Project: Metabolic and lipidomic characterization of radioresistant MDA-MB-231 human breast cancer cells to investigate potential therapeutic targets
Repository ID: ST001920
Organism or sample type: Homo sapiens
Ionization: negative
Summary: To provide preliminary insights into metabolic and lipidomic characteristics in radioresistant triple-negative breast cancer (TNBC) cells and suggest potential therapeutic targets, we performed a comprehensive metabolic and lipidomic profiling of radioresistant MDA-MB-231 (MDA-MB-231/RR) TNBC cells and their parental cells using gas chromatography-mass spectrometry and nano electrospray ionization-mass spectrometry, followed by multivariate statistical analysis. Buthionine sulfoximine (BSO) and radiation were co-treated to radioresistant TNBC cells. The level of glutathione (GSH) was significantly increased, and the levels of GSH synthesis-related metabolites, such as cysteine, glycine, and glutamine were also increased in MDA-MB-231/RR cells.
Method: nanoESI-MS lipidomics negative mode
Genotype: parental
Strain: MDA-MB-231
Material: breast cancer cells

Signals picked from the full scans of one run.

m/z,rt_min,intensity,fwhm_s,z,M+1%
533.0,1.15,3.4e3,6,-,-
634.8,1.15,3.3e3,7,-,-
1035.5,1.15,3.3e3,3,1,98
883.6,1.15,3.3e3,3,1,69
1037.3,1.15,3.2e3,4,-,-
626.0,1.15,3.1e3,3,-,-
552.4,1.15,3.1e3,1,-,-
1092.5,1.15,2.9e3,1,1,76
617.7,1.15,2.8e3,2,-,-
883.4,1.15,2.7e3,2,1,84
1083.2,1.15,2.7e3,3,-,-
641.7,1.15,2.7e3,2,-,-
782.5,1.15,2.5e3,1,-,-
722.5,1.15,2.4e3,2,-,-
557.0,1.16,6.4e3,3,1,55
594.8,1.16,5.5e3,3,-,-
534.5,1.16,5.1e3,1,-,-
558.0,1.16,4.7e3,7,-,-
579.1,1.16,4.5e3,6,-,-
534.1,1.16,4.5e3,3,-,-
831.3,1.16,4.5e3,2,-,-
1063.4,1.16,4.2e3,2,-,-
832.4,1.16,3.9e3,5,-,-
632.0,1.16,3.6e3,6,-,-
590.6,1.16,3.2e3,3,-,-
813.4,1.16,2.6e3,2,-,-
732.4,1.16,2.5e3,3,-,-
781.3,1.16,2.4e3,5,-,-
1066.3,1.16,5.9e3,4,-,-
790.3,1.16,5.1e3,3,-,-
747.4,1.16,4.8e3,2,-,-
580.2,1.16,4.5e3,5,-,-
1065.4,1.16,4.5e3,8,-,-
1068.7,1.16,4.4e3,2,-,-
606.1,1.16,3.9e3,4,-,-
550.0,1.16,3.8e3,7,-,-
1087.3,1.16,3.8e3,4,1,87
1062.3,1.16,3.7e3,4,-,-
818.3,1.16,3.4e3,2,-,-
507.2,1.16,3.3e3,3,-,-
776.6,1.16,3.2e3,2,-,-
804.3,1.16,3.1e3,3,-,-
861.6,1.16,3.1e3,4,-,-
510.7,1.16,3.0e3,1,-,-
812.3,1.16,2.9e3,4,1,59
1013.6,1.16,2.8e3,3,1,74
1059.6,1.16,2.6e3,4,-,-
647.1,1.16,2.5e3,4,-,-
733.4,1.16,2.5e3,4,-,-
634.6,1.16,2.4e3,2,-,-
635.7,1.16,2.4e3,6,-,-
1115.9,1.16,2.4e3,2,-,-
1092.1,1.16,2.3e3,2,-,-
596.2,1.16,6.2e3,4,-,-
806.4,1.16,5.5e3,3,-,-
833.3,1.16,4.5e3,8,-,-
1068.4,1.16,4.1e3,2,1,77
812.9,1.16,3.7e3,1,-,-
749.6,1.16,3.1e3,2,1,72
1044.3,1.16,2.7e3,1,1,105
1071.8,1.16,2.7e3,1,-,-
1034.5,1.16,2.6e3,3,-,-
1054.5,1.16,2.6e3,1,-,-
1083.7,1.16,2.5e3,5,1,105
578.1,1.16,6.3e3,5,-,-
757.6,1.16,5.5e3,3,-,-
1065.9,1.16,5.0e3,4,1,105
633.2,1.16,4.9e3,2,-,-
833.9,1.16,4.8e3,4,-,-
1064.0,1.16,4.5e3,4,1,84
834.2,1.16,4.4e3,5,-,-
1040.4,1.16,4.1e3,4,1,83
1063.9,1.16,4.0e3,2,1,96
551.2,1.16,3.9e3,12,-,-
615.3,1.16,3.9e3,2,-,-
599.9,1.16,3.8e3,7,-,-
1042.3,1.16,3.7e3,3,-,-
1085.5,1.16,3.6e3,2,-,-
1113.7,1.16,3.6e3,1,-,-
576.0,1.16,3.4e3,4,-,-
1088.6,1.16,3.3e3,2,-,-
1062.1,1.16,3.2e3,2,-,-
1062.5,1.16,3.1e3,3,-,-
1111.8,1.16,3.0e3,3,-,-
1059.9,1.16,2.8e3,3,-,-
626.4,1.16,2.7e3,1,-,-
732.1,1.16,2.5e3,4,-,-
649.2,1.16,2.5e3,4,-,-
766.5,1.16,2.4e3,3,-,-
1012.5,1.16,2.4e3,7,1,80
1034.8,1.16,2.3e3,2,-,-
784.2,1.16,6.3e3,2,-,-
761.6,1.16,6.1e3,4,-,-
887.6,1.16,5.4e3,3,1,72
833.6,1.16,5.0e3,8,-,-
630.7,1.16,4.7e3,11,-,-
1087.9,1.16,4.0e3,2,1,75
818.4,1.16,3.6e3,3,-,-
1037.0,1.16,3.3e3,4,-,-
811.8,1.16,3.2e3,2,-,-
1086.0,1.16,3.1e3,3,-,-
1084.3,1.16,3.0e3,4,1,90
549.9,1.16,2.9e3,1,-,-
621.1,1.16,2.8e3,3,-,-
1095.3,1.16,2.6e3,1,-,-
644.0,1.16,2.6e3,4,-,-
655.2,1.16,2.4e3,2,-,-
1012.4,1.16,2.4e3,1,-,-
1111.2,1.16,2.3e3,2,-,-
883.8,1.16,2.3e3,1,-,-
606.7,1.17,4.8e3,1,-,-
616.9,1.17,4.7e3,5,-,-
1040.7,1.17,4.2e3,2,-,-
835.0,1.17,4.2e3,3,-,-
552.1,1.17,3.5e3,5,-,-
1036.5,1.17,3.2e3,3,-,-
804.5,1.17,3.0e3,6,-,-
523.1,1.17,2.7e3,3,-,-
830.4,1.17,2.7e3,4,-,-
774.4,1.17,2.7e3,10,-,-
627.2,1.17,2.6e3,3,-,-
575.6,1.17,2.5e3,5,-,-
625.3,1.17,2.5e3,5,-,-
601.3,1.17,2.4e3,3,-,-
655.9,1.17,2.4e3,6,-,-
813.6,1.17,2.4e3,14,-,-
538.2,1.17,6.1e3,5,-,-
615.2,1.17,4.5e3,2,-,-
580.4,1.17,4.2e3,2,-,-
861.6,1.17,3.8e3,1,1,82
639.9,1.17,3.7e3,10,-,-
581.1,1.17,3.6e3,7,-,-
580.9,1.17,3.6e3,5,-,-
578.9,1.17,3.4e3,4,-,-
540.0,1.17,3.4e3,6,-,-
633.9,1.17,3.3e3,10,-,-
792.5,1.17,3.1e3,3,-,-
553.1,1.17,2.9e3,4,-,-
587.9,1.17,5.2e3,5,-,-
614.1,1.17,4.7e3,4,-,-
557.9,1.17,4.0e3,5,-,-
566.9,1.17,4.0e3,5,-,-
630.3,1.17,3.7e3,5,-,-
551.0,1.17,3.6e3,7,-,-
654.3,1.17,2.9e3,14,-,-
746.6,1.17,2.4e3,2,-,-
568.0,1.17,5.3e3,4,1,49
508.7,1.17,4.5e3,1,-,-
613.9,1.17,4.1e3,3,-,-
538.9,1.17,4.1e3,1,-,-
618.0,1.17,3.8e3,6,-,-
819.6,1.17,3.3e3,3,-,-
568.7,1.17,3.0e3,1,-,-
509.9,1.17,3.0e3,5,-,-
623.9,1.17,3.0e3,7,-,-
812.6,1.17,2.9e3,3,-,-
599.0,1.17,2.7e3,3,-,-
666.2,1.17,2.6e3,8,-,-
581.8,1.17,4.8e3,11,-,-
606.3,1.17,4.8e3,4,-,-
617.3,1.17,3.8e3,3,-,-
510.2,1.17,3.3e3,4,-,-
1036.1,1.18,2.7e3,2,-,-
642.3,1.18,2.4e3,2,-,-
806.9,1.18,6.2e3,2,-,-
589.0,1.18,4.8e3,12,-,-
748.6,1.18,3.8e3,3,-,-
576.1,1.18,3.7e3,3,-,-
614.8,1.18,3.2e3,8,-,-
622.0,1.18,2.9e3,8,-,-
576.7,1.18,2.7e3,3,-,-
604.9,1.18,2.7e3,3,-,-
783.8,1.18,6.5e3,9,-,-
635.0,1.18,3.8e3,8,-,-
631.7,1.18,3.4e3,4,-,-
747.7,1.18,3.4e3,2,-,-
1087.3,1.18,2.4e3,1,-,-
638.0,1.18,2.4e3,5,-,-
820.4,1.18,2.3e3,3,-,-
588.7,1.18,5.4e3,4,-,-
789.9,1.18,5.0e3,3,-,-
590.0,1.18,4.7e3,11,-,-
632.1,1.18,4.2e3,10,-,-
831.1,1.18,4.0e3,5,-,-
578.5,1.18,3.9e3,1,-,-
642.1,1.18,3.5e3,7,-,-
510.3,1.18,3.4e3,16,-,-
596.7,1.18,2.7e3,1,-,-
601.5,1.18,2.6e3,1,-,-
1070.0,1.18,2.6e3,4,-,-
1013.9,1.18,2.5e3,1,-,-
1094.0,1.18,2.5e3,2,-,-
623.1,1.18,2.5e3,5,-,-
1110.9,1.18,2.4e3,4,-,-
719.5,1.18,2.4e3,4,-,-
650.2,1.18,2.3e3,3,-,-
583.4,1.19,5.8e3,4,-,-
790.4,1.19,4.8e3,4,-,-
592.7,1.19,3.9e3,4,-,-
1063.7,1.19,3.0e3,1,-,-
